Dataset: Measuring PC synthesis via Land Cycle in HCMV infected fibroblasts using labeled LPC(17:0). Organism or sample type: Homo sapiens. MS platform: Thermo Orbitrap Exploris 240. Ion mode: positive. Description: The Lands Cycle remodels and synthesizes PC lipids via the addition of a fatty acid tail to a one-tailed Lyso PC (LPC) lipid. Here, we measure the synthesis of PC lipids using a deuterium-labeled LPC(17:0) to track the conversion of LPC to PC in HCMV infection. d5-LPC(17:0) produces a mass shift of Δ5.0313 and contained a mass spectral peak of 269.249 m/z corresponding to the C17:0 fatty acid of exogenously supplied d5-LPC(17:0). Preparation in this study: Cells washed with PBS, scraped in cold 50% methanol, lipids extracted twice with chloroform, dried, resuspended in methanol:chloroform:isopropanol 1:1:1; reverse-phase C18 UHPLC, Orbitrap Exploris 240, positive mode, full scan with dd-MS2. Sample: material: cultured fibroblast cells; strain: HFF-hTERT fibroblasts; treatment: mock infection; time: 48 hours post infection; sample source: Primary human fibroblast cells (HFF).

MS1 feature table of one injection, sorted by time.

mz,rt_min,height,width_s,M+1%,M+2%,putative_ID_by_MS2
654.6505,7.69,9.9e5,4,-,-,
830.6387,7.69,9.8e5,9,59,-,
718.5745,7.70,1.4e7,10,45,-,C40H80NO7P [M+H]+
794.5693,7.70,6.9e6,4,55,-,C45H81NO8P+
860.6168,7.70,1.7e6,17,62,-,
754.5364,7.70,1.3e6,4,40,-,
766.6459,7.70,1.2e6,4,-,-,
1130.7526,7.71,2.2e6,4,69,23,
816.5484,7.71,9.9e5,4,51,-,
1108.7713,7.72,3.2e6,5,68,34,
726.5434,7.73,1.2e7,6,50,-,
764.6399,7.73,8.5e6,6,56,-,
748.5256,7.73,2.5e6,6,52,-,
537.5352,7.74,3.2e6,5,42,-,
820.6206,7.74,1.3e6,12,-,-,PC O-40:6; C48H86NO7P [M+H]+
702.5431,7.76,3.2e7,6,44,10,C39H76NO7P [M+H]+
610.1841,7.76,5.5e6,4,50,36,
724.5251,7.76,5.3e6,6,49,-,C39H76NO7P [M+Na]+
809.6527,7.76,3.5e6,8,52,-,
797.6521,7.76,1.8e6,7,55,16,C46H90N2O6P+
774.6007,7.77,4.7e7,11,47,12,
1134.7869,7.77,1.6e7,4,65,22,
1151.8123,7.77,1.2e6,4,67,37,
1404.0799,7.77,1.1e6,3,85,38,C78H153N2O14P2+
836.6162,7.78,1.4e7,10,53,-,
720.5903,7.78,1.3e7,10,44,11,
614.5353,7.78,1.2e7,6,40,8,
698.6294,7.78,8.7e6,6,49,12,
1156.7684,7.78,8.2e6,5,70,28,
824.6163,7.78,3.1e6,14,57,-,C47H86NO8P [M+H]+
684.6136,7.78,1.9e6,5,37,10,
453.3938,7.78,1.6e6,5,29,-,
759.6373,7.79,6.8e6,7,48,-,C43H88N2O6P+
619.4908,7.79,1.5e6,5,49,-,
720.5542,7.82,1.4e6,4,51,21,
744.5902,7.83,1.4e7,11,49,-,
728.5590,7.85,1.2e7,7,43,12,
776.5592,7.85,8.3e6,5,49,-,C45H79NO7P+
750.5409,7.85,2.8e6,6,57,-,C41H78NNaO7P+
798.5410,7.85,2.2e6,4,45,20,
